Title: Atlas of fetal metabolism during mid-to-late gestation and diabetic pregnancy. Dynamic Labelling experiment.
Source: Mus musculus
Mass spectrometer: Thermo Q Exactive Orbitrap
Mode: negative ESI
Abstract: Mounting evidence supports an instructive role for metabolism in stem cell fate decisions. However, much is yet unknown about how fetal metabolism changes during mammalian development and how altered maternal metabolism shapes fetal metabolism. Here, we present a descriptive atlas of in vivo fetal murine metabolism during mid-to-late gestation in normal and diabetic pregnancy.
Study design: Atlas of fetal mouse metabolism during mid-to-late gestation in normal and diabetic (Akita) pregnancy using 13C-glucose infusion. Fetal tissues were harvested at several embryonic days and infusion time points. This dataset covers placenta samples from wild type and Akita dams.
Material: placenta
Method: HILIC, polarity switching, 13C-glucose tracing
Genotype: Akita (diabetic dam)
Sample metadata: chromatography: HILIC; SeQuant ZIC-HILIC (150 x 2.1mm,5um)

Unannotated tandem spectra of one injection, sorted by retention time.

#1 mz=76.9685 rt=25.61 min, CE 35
m/z INTENSITY
76.968 100
59.966 1

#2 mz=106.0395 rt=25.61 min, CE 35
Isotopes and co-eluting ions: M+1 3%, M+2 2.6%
m/z INTENSITY
106.040 100
65.013 14
64.018 10
101.122 4
61.984 3

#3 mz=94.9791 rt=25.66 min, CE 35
m/z INTENSITY
76.968 100
94.979 60

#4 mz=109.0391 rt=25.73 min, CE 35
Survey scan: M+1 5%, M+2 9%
m/z INTENSITY
68.012 100
82.918 99
55.984 89
60.171 89
50.276 86

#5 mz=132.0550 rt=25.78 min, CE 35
m/z INTENSITY
115.919 100
106.432 7
87.662 6
59.606 6
62.880 6

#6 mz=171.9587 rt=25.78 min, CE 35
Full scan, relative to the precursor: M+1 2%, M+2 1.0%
m/z INTENSITY
65.995 100
122.331 22
149.258 21
145.261 19
96.959 18
112.418 17

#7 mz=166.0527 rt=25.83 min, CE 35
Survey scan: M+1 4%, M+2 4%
m/z INTENSITY
166.053 100
79.956 39
80.964 3

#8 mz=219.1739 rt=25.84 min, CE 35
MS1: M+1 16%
m/z INTENSITY
219.174 100
123.014 1
188.229 1
200.804 1
126.917 1
101.938 1

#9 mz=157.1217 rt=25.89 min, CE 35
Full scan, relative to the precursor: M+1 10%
m/z INTENSITY
157.122 100
113.059 13
113.096 3

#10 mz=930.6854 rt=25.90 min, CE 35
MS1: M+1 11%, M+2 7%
m/z INTENSITY
718.759 100
612.792 50
358.766 39
283.091 37
364.933 36
238.031 35
293.128 31

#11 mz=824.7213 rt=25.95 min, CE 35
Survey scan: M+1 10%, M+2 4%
m/z INTENSITY
612.791 100
506.829 41
718.758 20
188.938 17
400.867 12
461.421 11
292.938 10

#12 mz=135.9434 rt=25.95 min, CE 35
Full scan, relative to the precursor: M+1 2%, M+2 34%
m/z INTENSITY
109.940 100
135.943 72

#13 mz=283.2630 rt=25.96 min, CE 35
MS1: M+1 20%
m/z INTENSITY
283.263 100
116.917 2

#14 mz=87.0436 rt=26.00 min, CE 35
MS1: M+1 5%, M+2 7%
m/z INTENSITY
87.044 100
81.933 4
52.167 4

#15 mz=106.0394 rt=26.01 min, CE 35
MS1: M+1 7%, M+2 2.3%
m/z INTENSITY
106.039 100
65.013 13
64.018 5
100.875 3
64.083 3

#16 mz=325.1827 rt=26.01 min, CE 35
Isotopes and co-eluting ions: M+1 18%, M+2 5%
m/z INTENSITY
325.183 100
183.011 8
176.946 3
273.852 3
208.238 3
241.844 2

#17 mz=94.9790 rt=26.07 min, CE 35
m/z INTENSITY
76.968 100
94.979 62

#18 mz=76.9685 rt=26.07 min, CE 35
m/z INTENSITY
76.968 100
75.961 7

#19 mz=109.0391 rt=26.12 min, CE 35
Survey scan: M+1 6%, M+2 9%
m/z INTENSITY
102.047 100
91.980 96
97.876 91
51.973 90

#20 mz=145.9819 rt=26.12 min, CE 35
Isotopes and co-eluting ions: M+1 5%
m/z INTENSITY
56.994 100
76.707 91
67.242 88
64.651 87
51.498 71

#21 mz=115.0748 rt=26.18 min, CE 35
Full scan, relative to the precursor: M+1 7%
m/z INTENSITY
115.075 100
71.012 20
59.984 16
71.049 15
56.994 5

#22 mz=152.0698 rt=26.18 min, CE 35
m/z INTENSITY
79.956 100
70.677 81
51.045 64
50.565 60

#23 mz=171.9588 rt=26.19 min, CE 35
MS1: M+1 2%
m/z INTENSITY
65.995 100
86.023 29
103.969 22

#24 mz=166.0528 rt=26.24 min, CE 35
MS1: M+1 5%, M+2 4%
m/z INTENSITY
166.053 100
79.956 35
80.964 3

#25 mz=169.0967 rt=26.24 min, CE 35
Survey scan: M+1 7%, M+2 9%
m/z INTENSITY
169.097 100
71.012 7
125.096 4

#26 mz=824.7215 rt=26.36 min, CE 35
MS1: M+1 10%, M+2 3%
m/z INTENSITY
612.792 100
506.829 51
188.937 29
718.752 20
206.948 18
185.899 15
378.814 14
136.170 13
464.957 13

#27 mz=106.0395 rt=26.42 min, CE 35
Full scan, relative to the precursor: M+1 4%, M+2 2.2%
m/z INTENSITY
106.039 100
65.013 16
64.018 11
94.748 3
62.437 3
104.487 3
52.683 3
62.365 3

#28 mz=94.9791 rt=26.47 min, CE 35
m/z INTENSITY
76.968 100
94.979 68

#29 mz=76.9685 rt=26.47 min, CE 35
m/z INTENSITY
76.968 100
59.966 1

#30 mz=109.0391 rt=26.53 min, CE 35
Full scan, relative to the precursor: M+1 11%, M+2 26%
m/z INTENSITY
91.186 100
80.762 94
87.398 88
98.639 80
93.967 72
97.979 67
63.146 61
58.917 57

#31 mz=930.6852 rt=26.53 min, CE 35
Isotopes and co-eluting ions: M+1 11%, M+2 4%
m/z INTENSITY
718.753 100
612.794 78
824.718 50
438.194 33
668.231 32
253.188 30
164.024 29
79.873 27
222.950 25

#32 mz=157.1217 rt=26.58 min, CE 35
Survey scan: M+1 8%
m/z INTENSITY
157.122 100
113.059 11
134.972 3

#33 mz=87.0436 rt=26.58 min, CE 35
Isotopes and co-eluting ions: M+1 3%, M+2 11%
m/z INTENSITY
87.044 100
61.001 4
52.561 4
74.369 4
75.122 4
66.967 4
57.237 4
71.512 4
80.656 4
51.628 4

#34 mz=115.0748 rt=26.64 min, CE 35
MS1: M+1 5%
m/z INTENSITY
115.075 100
59.984 28
71.012 24
71.049 16
60.913 5

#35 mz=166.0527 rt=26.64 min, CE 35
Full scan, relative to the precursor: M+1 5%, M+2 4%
m/z INTENSITY
166.053 100
79.956 34
80.964 3

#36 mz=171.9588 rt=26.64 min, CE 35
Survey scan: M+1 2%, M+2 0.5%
m/z INTENSITY
65.995 100
135.918 20
82.869 17
83.023 16

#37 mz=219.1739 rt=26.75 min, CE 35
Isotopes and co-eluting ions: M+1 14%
m/z INTENSITY
219.174 100
66.053 1

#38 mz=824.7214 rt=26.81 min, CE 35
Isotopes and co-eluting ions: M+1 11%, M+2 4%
m/z INTENSITY
612.792 100
506.829 30
188.938 22
400.865 21
718.753 19
713.028 17
426.089 16
465.968 15
217.230 14
84.933 13

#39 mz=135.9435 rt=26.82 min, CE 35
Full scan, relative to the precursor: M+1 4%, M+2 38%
m/z INTENSITY
109.940 100
135.943 71

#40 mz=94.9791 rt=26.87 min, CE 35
m/z INTENSITY
76.968 100
94.979 68

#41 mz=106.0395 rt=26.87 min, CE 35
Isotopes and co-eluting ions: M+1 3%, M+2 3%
m/z INTENSITY
106.039 100
65.013 12
64.018 10
72.013 3
63.959 3

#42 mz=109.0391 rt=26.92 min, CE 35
m/z INTENSITY
91.185 100
94.639 54
53.961 47
56.487 46
62.905 46

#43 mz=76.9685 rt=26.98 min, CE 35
m/z INTENSITY
76.968 100
59.966 1

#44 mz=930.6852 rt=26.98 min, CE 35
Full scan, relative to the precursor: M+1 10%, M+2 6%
m/z INTENSITY
718.755 100
612.798 55
352.314 33
422.151 31
811.158 31
761.156 29
307.147 27
69.960 26
223.055 25
288.233 24
250.285 24
84.938 24
152.087 23

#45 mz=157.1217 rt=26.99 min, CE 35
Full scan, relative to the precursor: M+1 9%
m/z INTENSITY
157.122 100
113.059 12
110.975 3
105.922 2

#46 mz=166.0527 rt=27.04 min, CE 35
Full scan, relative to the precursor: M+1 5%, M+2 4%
m/z INTENSITY
166.053 100
79.956 37
80.964 3

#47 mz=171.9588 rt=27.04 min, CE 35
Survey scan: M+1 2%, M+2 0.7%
m/z INTENSITY
65.995 100
164.956 21

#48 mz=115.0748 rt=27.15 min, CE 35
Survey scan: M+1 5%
m/z INTENSITY
115.075 100
71.012 22
71.049 19
59.984 12
87.054 5

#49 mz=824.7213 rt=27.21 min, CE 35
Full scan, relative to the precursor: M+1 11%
m/z INTENSITY
612.796 100
506.829 48
718.754 31
400.866 30
206.951 27
188.935 20
766.952 18
772.525 17
149.846 16
103.087 15

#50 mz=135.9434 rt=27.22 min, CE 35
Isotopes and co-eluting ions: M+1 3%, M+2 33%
m/z INTENSITY
109.940 100
135.943 66

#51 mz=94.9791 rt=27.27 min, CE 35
m/z INTENSITY
76.968 100
94.979 69
